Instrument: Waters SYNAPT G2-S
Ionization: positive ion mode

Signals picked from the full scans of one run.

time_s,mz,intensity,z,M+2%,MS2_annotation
240,131.049,4.3e4,-,-,C9H7O+
240,103.054,2.6e4,-,-,
240,433.109,7.6e3,-,-,
240,233.117,5.5e3,-,-,
240,118.065,3.0e3,-,-,
243,185.115,5.7e3,-,-,
243,425.144,3.7e3,-,-,
248,421.146,1.4e6,1,3,
248,159.117,3.1e5,1,-,
248,245.115,3.0e5,1,-,
248,205.122,1.9e5,1,-,
248,163.076,1.2e5,1,-,C10H11O2+
248,117.070,9.9e4,1,-,
248,381.154,7.0e4,1,-,
248,617.215,4.2e4,-,-,
248,416.190,3.4e4,-,-,
248,177.127,3.2e4,1,-,
248,107.049,2.6e4,-,-,
248,131.086,2.0e4,-,-,
248,147.080,1.9e4,-,-,
248,317.138,1.9e4,1,-,
248,115.054,1.8e4,-,-,
248,177.091,1.7e4,-,-,
248,129.070,1.7e4,-,-,
248,119.086,1.4e4,-,-,
248,299.128,1.2e4,-,-,
248,841.284,1.2e4,-,-,
248,452.075,1.1e4,-,-,
248,261.081,1.1e4,-,-,
248,128.062,8.7e3,-,-,
248,345.132,7.8e3,1,-,
248,183.117,7.4e3,-,-,
248,281.117,6.8e3,-,-,
248,187.112,6.8e3,-,-,
248,335.148,5.9e3,-,-,
248,105.070,5.2e3,-,-,
248,265.105,4.7e3,-,-,
248,201.128,4.7e3,-,-,
248,169.101,4.6e3,-,-,
248,201.049,4.0e3,-,-,
248,267.096,4.0e3,-,-,
248,116.060,4.0e3,-,-,
248,141.018,3.9e3,-,-,
248,135.080,3.5e3,-,-,
248,253.122,3.4e3,-,-,
248,834.284,3.3e3,-,-,
248,157.101,3.3e3,-,-,
248,130.076,3.2e3,-,-,
248,307.085,3.1e3,-,-,
248,144.094,3.1e3,-,-,
248,399.163,3.1e3,-,-,
248,145.065,3.0e3,-,-,
248,143.086,2.8e3,-,-,
248,357.100,2.7e3,-,-,
251,367.135,6.3e3,-,-,
255,435.125,3.2e5,1,30,
255,395.133,1.2e5,1,4,
255,377.122,1.8e4,1,-,
255,451.097,1.3e4,-,-,
255,226.049,1.1e4,2,-,
255,173.096,8.0e3,-,-,
255,417.114,6.5e3,-,-,
255,317.069,6.4e3,-,-,
255,331.117,5.8e3,1,-,
255,457.107,5.8e3,1,-,
255,333.130,4.4e3,-,-,
255,349.127,3.9e3,-,-,
255,303.123,3.6e3,-,-,
255,413.265,2.8e3,-,-,
255,469.063,2.5e3,-,-,
260,191.107,1.0e5,1,1,
260,847.260,1.8e4,1,-,
260,359.112,1.3e4,1,-,
260,391.069,3.9e3,-,-,
260,159.039,3.5e3,-,-,
260,466.054,2.7e3,-,-,
260,313.106,2.5e3,-,-,
268,130.065,3.9e4,-,-,
268,303.195,1.1e4,-,-,
268,285.184,8.4e3,-,-,
268,315.129,7.3e3,-,-,
268,355.172,2.8e3,-,-,
271,369.151,1.5e6,1,2,
271,293.146,6.4e5,-,-,
271,271.165,1.7e5,-,-,
271,311.149,1.5e5,-,-,C16H23O6+
271,265.143,4.0e4,-,-,
271,385.124,3.9e4,-,-,
271,135.117,3.9e4,-,-,
271,130.050,3.6e4,-,-,
271,107.086,2.5e4,-,-,
271,254.139,2.4e4,1,-,
271,193.120,2.1e4,-,-,
271,247.133,1.9e4,-,-,
271,129.066,1.9e4,-,-,
271,147.077,1.9e4,-,-,
271,283.154,1.6e4,-,-,
271,275.127,1.5e4,-,-,
271,184.057,1.4e4,2,-,
271,125.096,1.3e4,-,-,
